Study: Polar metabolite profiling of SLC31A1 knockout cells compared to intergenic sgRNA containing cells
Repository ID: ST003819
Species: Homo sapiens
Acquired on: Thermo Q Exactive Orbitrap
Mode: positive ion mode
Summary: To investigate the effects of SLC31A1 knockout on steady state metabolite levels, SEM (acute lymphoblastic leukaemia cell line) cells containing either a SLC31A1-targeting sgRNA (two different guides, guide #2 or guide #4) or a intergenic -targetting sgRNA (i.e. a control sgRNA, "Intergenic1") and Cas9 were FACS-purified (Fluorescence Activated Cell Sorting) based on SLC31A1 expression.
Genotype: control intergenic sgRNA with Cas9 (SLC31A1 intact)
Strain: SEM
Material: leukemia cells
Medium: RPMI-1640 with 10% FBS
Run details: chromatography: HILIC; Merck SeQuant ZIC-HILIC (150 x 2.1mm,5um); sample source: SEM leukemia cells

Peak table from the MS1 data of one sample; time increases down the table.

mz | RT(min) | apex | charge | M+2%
170.045 | 3.43 | 6.2e5 | - | -
327.047 | 3.43 | 3.3e5 | - | -
121.076 | 3.43 | 2.2e5 | - | -
445.201 | 3.43 | 1.7e5 | - | -
555.926 | 3.43 | 1.1e5 | - | -
142.050 | 3.45 | 1.7e5 | - | -
200.092 | 3.45 | 1.3e5 | - | -
166.050 | 3.45 | 1.2e5 | - | -
484.900 | 3.47 | 6.0e5 | 1 | -
381.020 | 3.47 | 4.6e5 | 1 | -
240.086 | 3.47 | 2.8e5 | - | -
563.986 | 3.47 | 1.9e5 | - | -
193.061 | 3.47 | 1.8e5 | - | -
72.044 | 3.47 | 1.6e5 | - | -
217.104 | 3.47 | 1.6e5 | - | -
139.073 | 3.47 | 1.3e5 | - | -
280.121 | 3.47 | 1.2e5 | - | -
483.907 | 3.49 | 5.3e5 | - | -
211.140 | 3.49 | 3.8e5 | - | -
393.065 | 3.49 | 1.3e5 | - | -
207.074 | 3.49 | 1.2e5 | - | -
313.175 | 3.51 | 4.2e5 | - | -
169.061 | 3.51 | 2.9e5 | - | -
229.118 | 3.51 | 1.2e5 | - | -
152.034 | 3.51 | 1.1e5 | - | -
164.131 | 3.51 | 1.0e5 | - | -
149.071 | 3.53 | 5.3e5 | - | -
109.076 | 3.53 | 2.1e5 | - | -
926.821 | 3.53 | 1.9e5 | - | -
173.092 | 3.53 | 1.2e5 | - | -
384.220 | 3.53 | 1.2e5 | - | -
477.985 | 3.53 | 1.1e5 | - | -
85.076 | 3.55 | 5.9e5 | - | -
103.087 | 3.55 | 3.6e5 | - | -
268.118 | 3.55 | 1.1e5 | - | -
662.020 | 3.57 | 4.0e5 | 1 | 20
481.940 | 3.57 | 2.2e5 | - | -
353.116 | 3.57 | 1.5e5 | - | -
278.145 | 3.57 | 1.5e5 | - | -
176.038 | 3.57 | 1.5e5 | - | -
242.113 | 3.57 | 1.4e5 | - | -
124.076 | 3.57 | 1.3e5 | - | -
150.066 | 3.58 | 2.7e5 | - | -
242.284 | 3.58 | 2.5e5 | - | -
97.100 | 3.58 | 1.3e5 | - | -
226.107 | 3.58 | 1.3e5 | - | -
472.915 | 3.58 | 1.3e5 | - | -
196.108 | 3.58 | 1.3e5 | - | -
446.220 | 3.58 | 1.1e5 | - | -
315.070 | 3.60 | 1.4e5 | - | -
100.039 | 3.60 | 1.4e5 | - | -
380.012 | 3.60 | 1.4e5 | - | -
114.068 | 3.60 | 1.2e5 | - | -
454.925 | 3.60 | 1.1e5 | - | -
134.060 | 3.62 | 4.1e5 | - | -
109.040 | 3.62 | 2.4e5 | - | -
175.054 | 3.62 | 2.1e5 | - | -
248.103 | 3.62 | 1.6e5 | - | -
377.144 | 3.62 | 1.6e5 | - | -
900.856 | 3.62 | 1.6e5 | - | -
227.055 | 3.62 | 1.1e5 | - | -
905.892 | 3.64 | 9.4e5 | - | -
894.849 | 3.64 | 5.6e5 | 1 | 41
97.652 | 3.64 | 1.5e5 | - | -
528.910 | 3.64 | 1.1e5 | - | -
121.040 | 3.66 | 2.4e5 | - | -
882.871 | 3.66 | 2.3e5 | - | -
251.082 | 3.66 | 1.9e5 | - | -
251.047 | 3.66 | 1.2e5 | - | -
470.899 | 3.66 | 1.1e5 | - | -
548.009 | 3.68 | 2.3e5 | - | -
534.010 | 3.68 | 2.0e5 | - | -
199.080 | 3.68 | 1.4e5 | - | -
290.268 | 3.68 | 1.4e5 | - | -
450.900 | 3.68 | 1.2e5 | - | -
269.065 | 3.68 | 1.2e5 | - | -
81.045 | 3.70 | 1.1e6 | - | -
600.060 | 3.70 | 3.6e5 | - | -
97.652 | 3.70 | 1.7e5 | - | -
171.109 | 3.70 | 1.4e5 | - | -
116.045 | 3.70 | 1.3e5 | - | -
375.092 | 3.70 | 1.2e5 | - | -
245.113 | 3.70 | 1.2e5 | - | -
73.040 | 3.70 | 1.2e5 | - | -
126.055 | 3.72 | 9.1e5 | - | -
145.072 | 3.72 | 3.6e5 | - | -
878.914 | 3.72 | 1.4e5 | - | -
100.052 | 3.72 | 1.1e5 | - | -
131.034 | 3.74 | 3.3e5 | - | -
446.235 | 3.74 | 2.9e5 | - | -
226.074 | 3.74 | 2.4e5 | - | -
218.102 | 3.74 | 1.1e5 | - | -
90.055 | 3.74 | 1.0e5 | - | -
467.909 | 3.76 | 9.5e5 | - | -
216.086 | 3.76 | 5.8e5 | - | -
164.055 | 3.76 | 4.2e5 | - | -
881.874 | 3.76 | 4.0e5 | - | -
906.894 | 3.76 | 3.5e5 | - | -
122.071 | 3.76 | 2.9e5 | - | -
116.070 | 3.76 | 2.6e5 | - | -
